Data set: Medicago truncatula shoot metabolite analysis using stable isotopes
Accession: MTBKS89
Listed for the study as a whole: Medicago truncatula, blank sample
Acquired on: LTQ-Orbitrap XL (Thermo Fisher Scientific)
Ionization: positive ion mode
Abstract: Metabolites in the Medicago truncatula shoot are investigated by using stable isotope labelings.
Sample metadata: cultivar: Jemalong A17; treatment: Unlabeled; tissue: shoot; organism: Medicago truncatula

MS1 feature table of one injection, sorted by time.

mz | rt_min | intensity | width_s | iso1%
125.986 | 5.12 | 3.1e5 | 9 | -
167.013 | 5.12 | 2.3e5 | 17 | -
147.113 | 5.15 | 3.4e5 | 9 | -
110.009 | 5.15 | 3.2e5 | 14 | 3
112.087 | 5.15 | 1.5e5 | 12 | 5
113.133 | 5.15 | 1.2e5 | 23 | -
130.086 | 5.22 | 3.4e5 | 8 | 7
125.986 | 5.22 | 3.2e5 | 10 | 3
324.247 | 5.22 | 2.8e5 | 10 | 9
416.374 | 5.22 | 1.3e5 | 18 | 25
436.343 | 5.25 | 5.1e5 | 18 | 31
133.097 | 5.25 | 3.8e5 | 12 | 6
208.191 | 5.25 | 2.9e5 | 19 | 12
391.285 | 5.25 | 2.6e5 | 22 | 28
163.133 | 5.25 | 2.0e5 | 19 | 10
261.251 | 5.25 | 1.7e5 | 12 | 9
169.095 | 5.29 | 2.6e5 | 11 | 7
191.077 | 5.29 | 1.5e5 | 11 | -
171.149 | 5.32 | 1.8e5 | 23 | 11
310.913 | 5.35 | 1.9e5 | 10 | -
207.051 | 5.35 | 1.8e5 | 11 | -
158.964 | 5.35 | 1.6e5 | 10 | -
226.952 | 5.35 | 1.4e5 | 9 | -
359.000 | 5.35 | 1.3e5 | 10 | -
242.926 | 5.38 | 5.9e5 | 18 | -
174.938 | 5.38 | 4.5e5 | 21 | -
394.875 | 5.38 | 3.3e5 | 10 | -
546.824 | 5.38 | 2.1e5 | 10 | -
462.862 | 5.38 | 1.8e5 | 8 | -
124.037 | 5.38 | 1.4e5 | 12 | -
223.025 | 5.38 | 1.4e5 | 10 | -
291.012 | 5.38 | 1.2e5 | 10 | -
410.849 | 5.40 | 8.1e5 | 20 | 6
326.887 | 5.40 | 6.0e5 | 18 | 5
478.836 | 5.40 | 4.4e5 | 11 | -
562.798 | 5.40 | 4.4e5 | 17 | 7
630.785 | 5.40 | 2.6e5 | 11 | -
782.735 | 5.40 | 1.7e5 | 8 | -
866.696 | 5.40 | 1.6e5 | 9 | -
648.757 | 5.40 | 1.4e5 | 18 | -
950.658 | 5.40 | 1.3e5 | 9 | -
646.760 | 5.43 | 5.0e5 | 17 | -
814.683 | 5.43 | 4.3e5 | 16 | 18
730.721 | 5.43 | 4.2e5 | 18 | 14
798.709 | 5.43 | 2.5e5 | 15 | 20
882.670 | 5.43 | 2.4e5 | 17 | -
714.747 | 5.43 | 2.3e5 | 14 | -
900.642 | 5.43 | 2.1e5 | 16 | -
966.632 | 5.43 | 1.9e5 | 18 | -
968.630 | 5.43 | 1.2e5 | 15 | -
580.770 | 5.46 | 3.1e5 | 20 | -
1050.593 | 5.46 | 1.5e5 | 16 | -
201.089 | 5.48 | 2.5e5 | 28 | -
212.843 | 5.51 | 4.7e5 | 6 | -
364.792 | 5.51 | 4.3e5 | 6 | -
296.804 | 5.51 | 3.2e5 | 7 | -
380.766 | 5.51 | 3.2e5 | 7 | -
448.753 | 5.51 | 3.2e5 | 7 | -
196.869 | 5.51 | 3.1e5 | 6 | -
280.830 | 5.51 | 3.0e5 | 6 | -
516.741 | 5.51 | 2.8e5 | 6 | -
532.715 | 5.51 | 2.8e5 | 7 | -
432.779 | 5.51 | 2.7e5 | 6 | -
600.702 | 5.51 | 2.5e5 | 6 | -
684.664 | 5.51 | 2.2e5 | 7 | -
668.690 | 5.51 | 2.2e5 | 6 | -
348.818 | 5.51 | 2.2e5 | 6 | -
616.676 | 5.51 | 2.0e5 | 7 | -
464.727 | 5.51 | 2.0e5 | 7 | -
584.728 | 5.51 | 1.8e5 | 6 | -
700.638 | 5.51 | 1.8e5 | 7 | -
768.626 | 5.51 | 1.8e5 | 7 | -
836.613 | 5.51 | 1.7e5 | 6 | -
852.587 | 5.51 | 1.5e5 | 7 | -
752.652 | 5.51 | 1.5e5 | 6 | -
264.856 | 5.51 | 1.4e5 | 6 | -
500.767 | 5.51 | 1.4e5 | 6 | -
174.887 | 5.51 | 1.4e5 | 6 | -
618.674 | 5.51 | 1.3e5 | 7 | -
534.713 | 5.51 | 1.3e5 | 9 | -
920.575 | 5.51 | 1.3e5 | 6 | -
416.805 | 5.51 | 1.2e5 | 6 | -
662.733 | 5.55 | 8.2e5 | 18 | -
578.772 | 5.55 | 8.2e5 | 20 | 8
746.695 | 5.55 | 7.1e5 | 18 | 17
344.859 | 5.55 | 3.2e5 | 20 | -
982.606 | 5.55 | 3.2e5 | 18 | -
496.809 | 5.55 | 2.7e5 | 20 | -
108.949 | 5.55 | 1.8e5 | 22 | -
721.687 | 5.55 | 1.5e5 | 10 | 50
850.626 | 5.55 | 1.3e5 | 13 | -
789.675 | 5.55 | 1.2e5 | 16 | 48
830.656 | 5.58 | 7.3e5 | 16 | 23
914.618 | 5.58 | 6.2e5 | 15 | 24
596.744 | 5.58 | 5.8e5 | 18 | 8
998.580 | 5.58 | 4.0e5 | 15 | 32
664.731 | 5.58 | 3.6e5 | 18 | -
898.644 | 5.58 | 3.5e5 | 18 | -
1066.567 | 5.58 | 2.0e5 | 18 | 39
984.604 | 5.58 | 1.9e5 | 16 | -
804.650 | 5.58 | 1.9e5 | 10 | -
839.643 | 5.58 | 1.8e5 | 13 | 63
720.688 | 5.58 | 1.5e5 | 9 | -
797.662 | 5.58 | 1.5e5 | 16 | 64
838.644 | 5.58 | 1.5e5 | 15 | -
796.663 | 5.58 | 1.4e5 | 15 | -
965.585 | 5.58 | 1.3e5 | 12 | 70
728.675 | 5.58 | 1.3e5 | 10 | -
131.126 | 5.58 | 1.3e5 | 16 | -
755.681 | 5.58 | 1.3e5 | 15 | 68
766.665 | 5.58 | 1.3e5 | 13 | -
132.126 | 5.60 | 2.6e5 | 12 | -
771.655 | 5.60 | 2.4e5 | 10 | 54
1082.541 | 5.60 | 2.3e5 | 15 | 39
614.716 | 5.60 | 1.9e5 | 13 | -
153.111 | 5.60 | 1.7e5 | 10 | -
754.682 | 5.60 | 1.5e5 | 12 | -
973.572 | 5.60 | 1.5e5 | 9 | -
881.624 | 5.60 | 1.4e5 | 10 | 68
321.034 | 5.60 | 1.4e5 | 9 | -
253.047 | 5.60 | 1.3e5 | 9 | -
873.636 | 5.60 | 1.2e5 | 16 | 50
1168.501 | 5.60 | 1.2e5 | 10 | -
888.612 | 5.60 | 1.2e5 | 13 | -
930.592 | 5.63 | 6.8e5 | 12 | 27
114.103 | 5.63 | 5.1e5 | 12 | -
1014.554 | 5.63 | 4.4e5 | 12 | 33
1100.513 | 5.63 | 2.5e5 | 10 | -
1098.515 | 5.63 | 2.4e5 | 10 | -
805.649 | 5.63 | 2.2e5 | 9 | 47
530.755 | 5.63 | 2.2e5 | 12 | -
813.636 | 5.63 | 2.1e5 | 9 | 71
782.638 | 5.63 | 2.1e5 | 9 | -
889.610 | 5.63 | 2.0e5 | 10 | -
698.677 | 5.63 | 2.0e5 | 12 | -
729.674 | 5.63 | 1.9e5 | 10 | 67
812.637 | 5.63 | 1.9e5 | 10 | -
855.617 | 5.63 | 1.9e5 | 9 | 62
897.597 | 5.63 | 1.8e5 | 9 | 71
737.661 | 5.63 | 1.8e5 | 9 | -
866.600 | 5.63 | 1.7e5 | 10 | -
682.703 | 5.63 | 1.7e5 | 15 | -
337.008 | 5.63 | 1.7e5 | 7 | -
770.656 | 5.63 | 1.6e5 | 10 | -
821.623 | 5.63 | 1.6e5 | 12 | 59
446.793 | 5.63 | 1.5e5 | 18 | -
923.604 | 5.63 | 1.5e5 | 9 | 70
686.695 | 5.63 | 1.4e5 | 10 | -
362.831 | 5.63 | 1.3e5 | 18 | -
934.588 | 5.63 | 1.3e5 | 12 | -
630.690 | 5.63 | 1.3e5 | 12 | -
1018.550 | 5.63 | 1.3e5 | 9 | -
939.578 | 5.63 | 1.2e5 | 9 | 70
1182.477 | 5.63 | 1.2e5 | 7 | -
946.566 | 5.65 | 5.5e5 | 10 | 21
794.617 | 5.65 | 5.0e5 | 10 | 11
712.653 | 5.65 | 4.5e5 | 12 | -
1032.526 | 5.65 | 2.9e5 | 9 | -
880.576 | 5.65 | 2.7e5 | 10 | -
1030.527 | 5.65 | 2.7e5 | 10 | -
462.767 | 5.65 | 2.3e5 | 13 | -
950.562 | 5.65 | 2.1e5 | 7 | -
687.693 | 5.65 | 1.9e5 | 10 | 37
736.662 | 5.65 | 1.8e5 | 9 | -
820.624 | 5.65 | 1.7e5 | 7 | -
1116.488 | 5.65 | 1.6e5 | 9 | -
854.617 | 5.65 | 1.5e5 | 7 | -
905.584 | 5.65 | 1.5e5 | 7 | 74
714.651 | 5.65 | 1.3e5 | 9 | -
1114.489 | 5.65 | 1.3e5 | 10 | -
982.558 | 5.65 | 1.2e5 | 7 | -
981.559 | 5.65 | 1.2e5 | 7 | -
437.941 | 5.65 | 1.2e5 | 21 | -
710.655 | 5.67 | 7.0e5 | 12 | -
878.578 | 5.67 | 3.1e5 | 10 | -
429.241 | 5.67 | 2.2e5 | 28 | 33
962.540 | 5.67 | 2.1e5 | 9 | -
936.556 | 5.67 | 1.8e5 | 10 | -
378.805 | 5.67 | 1.4e5 | 13 | -
964.538 | 5.67 | 1.3e5 | 10 | -
210.882 | 5.67 | 1.2e5 | 13 | -
632.660 | 5.70 | 7.8e5 | 6 | -
382.773 | 5.70 | 7.2e5 | 6 | -
196.878 | 5.70 | 6.2e5 | 6 | -
716.621 | 5.70 | 5.4e5 | 6 | -
628.692 | 5.70 | 5.4e5 | 13 | -
700.647 | 5.70 | 5.1e5 | 6 | -
466.735 | 5.70 | 5.0e5 | 6 | -
618.684 | 5.70 | 4.2e5 | 6 | -
534.722 | 5.70 | 4.0e5 | 6 | -
784.609 | 5.70 | 3.9e5 | 4 | -
450.761 | 5.70 | 3.4e5 | 6 | -
294.844 | 5.70 | 3.3e5 | 15 | -
366.799 | 5.70 | 2.9e5 | 6 | -
285.992 | 5.70 | 1.6e5 | 12 | -
298.812 | 5.72 | 7.2e5 | 6 | -
214.850 | 5.72 | 6.5e5 | 6 | -
168.930 | 5.72 | 1.8e5 | 18 | -
112.896 | 5.75 | 2.7e5 | 6 | -
216.015 | 5.75 | 2.2e5 | 4 | -
349.008 | 5.77 | 6.0e5 | 6 | -
311.052 | 5.77 | 5.1e5 | 6 | -
116.071 | 5.80 | 4.0e5 | 6 | -
157.109 | 5.80 | 3.6e5 | 8 | -
158.093 | 5.80 | 3.5e5 | 6 | -
130.098 | 5.80 | 2.7e5 | 6 | -
110.071 | 5.82 | 1.3e5 | 9 | -
106.050 | 5.85 | 8.3e5 | 8 | -
435.124 | 5.85 | 5.7e5 | 10 | -
616.278 | 5.85 | 2.2e5 | 6 | -
304.151 | 5.85 | 1.2e5 | 25 | -
133.067 | 5.87 | 7.0e5 | 11 | -
133.069 | 5.87 | 7.0e5 | 8 | -
133.052 | 5.87 | 7.0e5 | 8 | -
133.049 | 5.87 | 6.6e5 | 8 | -
133.072 | 5.87 | 5.9e5 | 10 | -
133.053 | 5.87 | 5.4e5 | 13 | -
878.334 | 5.87 | 4.2e5 | 7 | -
894.017 | 5.87 | 2.9e5 | 7 | 110
133.075 | 5.87 | 2.9e5 | 10 | -
133.046 | 5.87 | 2.7e5 | 11 | -
974.873 | 5.87 | 2.0e5 | 10 | -
938.034 | 5.87 | 1.5e5 | 7 | 173
576.982 | 5.87 | 1.5e5 | 9 | -
761.963 | 5.87 | 1.5e5 | 7 | 123
576.873 | 5.87 | 1.4e5 | 11 | -
188.638 | 5.87 | 1.4e5 | 23 | -
909.348 | 5.87 | 1.4e5 | 8 | -
1058.105 | 5.90 | 7.6e5 | 7 | -
793.998 | 5.90 | 7.5e5 | 8 | 126
1057.938 | 5.90 | 6.4e5 | 7 | 84
1101.455 | 5.90 | 4.7e5 | 7 | 147
1189.490 | 5.90 | 4.7e5 | 7 | 56
1145.806 | 5.90 | 4.7e5 | 7 | -
266.112 | 5.90 | 4.6e5 | 11 | -
1146.139 | 5.90 | 4.0e5 | 7 | -
1190.158 | 5.90 | 3.9e5 | 7 | -
1156.977 | 5.90 | 3.6e5 | 7 | -
1123.464 | 5.90 | 3.2e5 | 7 | 134
1090.952 | 5.90 | 3.2e5 | 7 | -
805.981 | 5.90 | 3.2e5 | 7 | 83
1233.842 | 5.90 | 3.1e5 | 7 | -
1234.177 | 5.90 | 2.9e5 | 7 | -
812.307 | 5.90 | 2.8e5 | 13 | -
1277.859 | 5.90 | 2.6e5 | 7 | -
1146.475 | 5.90 | 2.6e5 | 7 | -
849.999 | 5.90 | 2.5e5 | 8 | 137
200.296 | 5.90 | 2.3e5 | 19 | -
1046.077 | 5.90 | 2.2e5 | 8 | 99
463.195 | 5.90 | 2.1e5 | 7 | -
982.053 | 5.90 | 1.9e5 | 7 | 100
1189.992 | 5.90 | 1.7e5 | 7 | 154
576.950 | 5.90 | 1.7e5 | 11 | -
188.626 | 5.90 | 1.7e5 | 19 | -
188.635 | 5.90 | 1.6e5 | 19 | -
188.631 | 5.90 | 1.6e5 | 19 | -
188.622 | 5.90 | 1.6e5 | 19 | -
188.614 | 5.90 | 1.6e5 | 19 | -
188.618 | 5.90 | 1.5e5 | 19 | -
188.610 | 5.90 | 1.4e5 | 19 | -
188.646 | 5.90 | 1.3e5 | 20 | -
133.071 | 5.93 | 5.4e5 | 10 | -
133.081 | 5.93 | 4.4e5 | 8 | 22
133.040 | 5.93 | 4.2e5 | 7 | -
265.120 | 5.93 | 3.2e5 | 11 | -
265.108 | 5.93 | 3.1e5 | 13 | -
958.042 | 5.93 | 2.9e5 | 8 | -
781.971 | 5.93 | 2.6e5 | 10 | -
265.122 | 5.93 | 2.4e5 | 11 | -
958.375 | 5.93 | 2.1e5 | 10 | 118
265.100 | 5.93 | 1.8e5 | 8 | -
705.294 | 5.93 | 1.7e5 | 7 | -
1278.194 | 5.93 | 1.6e5 | 7 | -
188.642 | 5.93 | 1.3e5 | 21 | -
1026.071 | 5.93 | 1.3e5 | 7 | 147
576.931 | 5.93 | 1.2e5 | 14 | -
710.264 | 5.96 | 6.1e5 | 8 | -
133.054 | 5.96 | 5.2e5 | 13 | -
842.318 | 5.96 | 4.9e5 | 6 | 52
908.344 | 5.96 | 4.8e5 | 10 | -
776.291 | 5.96 | 4.8e5 | 8 | -
133.068 | 5.96 | 4.5e5 | 13 | -
644.739 | 5.96 | 3.7e5 | 11 | -
914.023 | 5.96 | 3.7e5 | 10 | 92
825.989 | 5.96 | 3.0e5 | 8 | 90
870.006 | 5.96 | 2.7e5 | 10 | 114
133.077 | 5.96 | 2.5e5 | 10 | -
974.371 | 5.96 | 2.5e5 | 10 | -
1002.060 | 5.96 | 2.2e5 | 10 | 123
246.181 | 5.96 | 2.2e5 | 6 | -
133.089 | 5.96 | 1.6e5 | 11 | -
416.142 | 5.96 | 1.6e5 | 11 | -
663.215 | 5.96 | 1.5e5 | 11 | -
133.036 | 5.96 | 1.5e5 | 13 | -
265.104 | 5.96 | 1.5e5 | 13 | -
133.010 | 5.96 | 1.3e5 | 8 | -
206.150 | 5.96 | 1.3e5 | 11 | -
133.034 | 5.96 | 1.3e5 | 10 | -
133.014 | 5.96 | 1.2e5 | 8 | -
495.145 | 5.98 | 7.2e5 | 8 | -
759.253 | 5.98 | 6.3e5 | 8 | -
150.076 | 5.98 | 5.5e5 | 8 | -
435.115 | 5.98 | 3.8e5 | 16 | 21
287.096 | 5.98 | 3.7e5 | 16 | -
693.226 | 5.98 | 2.9e5 | 6 | -
710.766 | 5.98 | 2.4e5 | 8 | -
891.307 | 5.98 | 2.4e5 | 8 | -
1040.398 | 5.98 | 2.1e5 | 11 | -
776.793 | 5.98 | 2.0e5 | 11 | -
512.184 | 5.98 | 1.9e5 | 14 | -
957.333 | 5.98 | 1.4e5 | 6 | -
825.280 | 5.98 | 1.2e5 | 6 | -
665.155 | 5.98 | 1.2e5 | 9 | -
363.092 | 6.01 | 2.9e5 | 8 | -
164.092 | 6.01 | 2.2e5 | 8 | -
583.177 | 6.01 | 2.0e5 | 8 | -
277.140 | 6.01 | 2.0e5 | 6 | -
725.176 | 6.01 | 1.9e5 | 4 | -
597.189 | 6.01 | 1.8e5 | 14 | -
585.218 | 6.01 | 1.8e5 | 8 | -
857.230 | 6.01 | 1.7e5 | 6 | -
593.122 | 6.01 | 1.7e5 | 8 | -
281.117 | 6.01 | 1.6e5 | 6 | -
533.100 | 6.01 | 1.4e5 | 12 | -
651.245 | 6.01 | 1.3e5 | 8 | -
411.184 | 6.03 | 1.9e5 | 8 | -
536.230 | 6.03 | 1.8e5 | 6 | -
303.062 | 6.03 | 1.4e5 | 12 | -
293.146 | 6.06 | 4.8e5 | 8 | -
147.079 | 6.06 | 2.9e5 | 6 | -
266.160 | 6.06 | 2.4e5 | 9 | -
148.074 | 6.06 | 1.3e5 | 8 | -
149.081 | 6.06 | 1.3e5 | 6 | -
401.039 | 6.06 | 1.3e5 | 14 | -
464.374 | 6.06 | 1.2e5 | 13 | -
341.026 | 6.08 | 3.5e5 | 12 | -
330.143 | 6.08 | 3.2e5 | 6 | -
317.086 | 6.08 | 2.8e5 | 8 | -
403.156 | 6.08 | 2.2e5 | 9 | -
306.950 | 6.08 | 2.1e5 | 12 | -
325.052 | 6.08 | 2.1e5 | 12 | -
309.059 | 6.08 | 2.0e5 | 8 | -
169.059 | 6.08 | 1.5e5 | 9 | -
247.058 | 6.08 | 1.4e5 | 11 | -
301.112 | 6.08 | 1.3e5 | 8 | -
167.022 | 6.08 | 1.2e5 | 8 | -
222.030 | 6.11 | 8.2e5 | 8 | -
399.145 | 6.11 | 7.8e5 | 8 | 13
316.127 | 6.11 | 6.2e5 | 8 | 10
379.112 | 6.11 | 4.9e5 | 11 | 11
436.343 | 6.11 | 3.7e5 | 16 | 31
354.083 | 6.11 | 3.1e5 | 8 | -
367.140 | 6.11 | 3.0e5 | 6 | -
295.114 | 6.11 | 2.3e5 | 10 | -
285.014 | 6.11 | 2.2e5 | 8 | -
358.185 | 6.11 | 1.9e5 | 6 | -
208.191 | 6.11 | 1.7e5 | 19 | -
338.109 | 6.11 | 1.4e5 | 8 | -
320.007 | 6.11 | 1.3e5 | 6 | -
248.088 | 6.11 | 1.3e5 | 12 | -
414.104 | 6.11 | 1.2e5 | 8 | -
188.067 | 6.14 | 1.2e5 | 8 | -
208.973 | 6.16 | 5.0e5 | 14 | -
249.037 | 6.16 | 3.2e5 | 7 | -
192.999 | 6.16 | 2.7e5 | 11 | -
148.060 | 6.16 | 2.6e5 | 7 | -
228.108 | 6.16 | 1.9e5 | 7 | -
256.139 | 6.16 | 1.8e5 | 8 | -
261.145 | 6.16 | 1.7e5 | 7 | -
177.087 | 6.16 | 1.6e5 | 10 | -
285.120 | 6.16 | 1.4e5 | 7 | -
235.022 | 6.16 | 1.4e5 | 8 | -
343.135 | 6.16 | 1.4e5 | 5 | -
193.071 | 6.19 | 1.2e5 | 6 | -
134.081 | 6.19 | 1.2e5 | 5 | -
291.130 | 6.22 | 1.8e5 | 8 | -
163.133 | 6.22 | 1.6e5 | 67 | -
280.114 | 6.25 | 3.8e5 | 6 | -
104.071 | 6.25 | 3.8e5 | 8 | -
252.108 | 6.25 | 2.2e5 | 8 | -
352.340 | 6.25 | 2.1e5 | 44 | 28
267.108 | 6.25 | 2.0e5 | 8 | -
186.016 | 6.25 | 1.9e5 | 8 | -
122.071 | 6.25 | 1.8e5 | 8 | -
116.034 | 6.27 | 2.5e5 | 6 | -
273.119 | 6.27 | 2.1e5 | 8 | -
173.056 | 6.27 | 2.0e5 | 9 | -
103.050 | 6.27 | 1.4e5 | 49 | -
258.110 | 6.29 | 4.5e5 | 8 | 9
176.103 | 6.29 | 3.7e5 | 5 | -
115.050 | 6.29 | 3.6e5 | 42 | -
191.066 | 6.29 | 1.6e5 | 11 | -
236.124 | 6.29 | 1.6e5 | 8 | -
360.150 | 6.32 | 1.5e5 | 9 | -
300.059 | 6.32 | 1.3e5 | 8 | -
475.177 | 6.32 | 1.2e5 | 11 | 20
166.053 | 6.35 | 7.1e5 | 8 | 5
109.028 | 6.35 | 6.4e5 | 9 | 8
212.113 | 6.35 | 4.3e5 | 11 | 9
159.077 | 6.35 | 3.7e5 | 8 | -
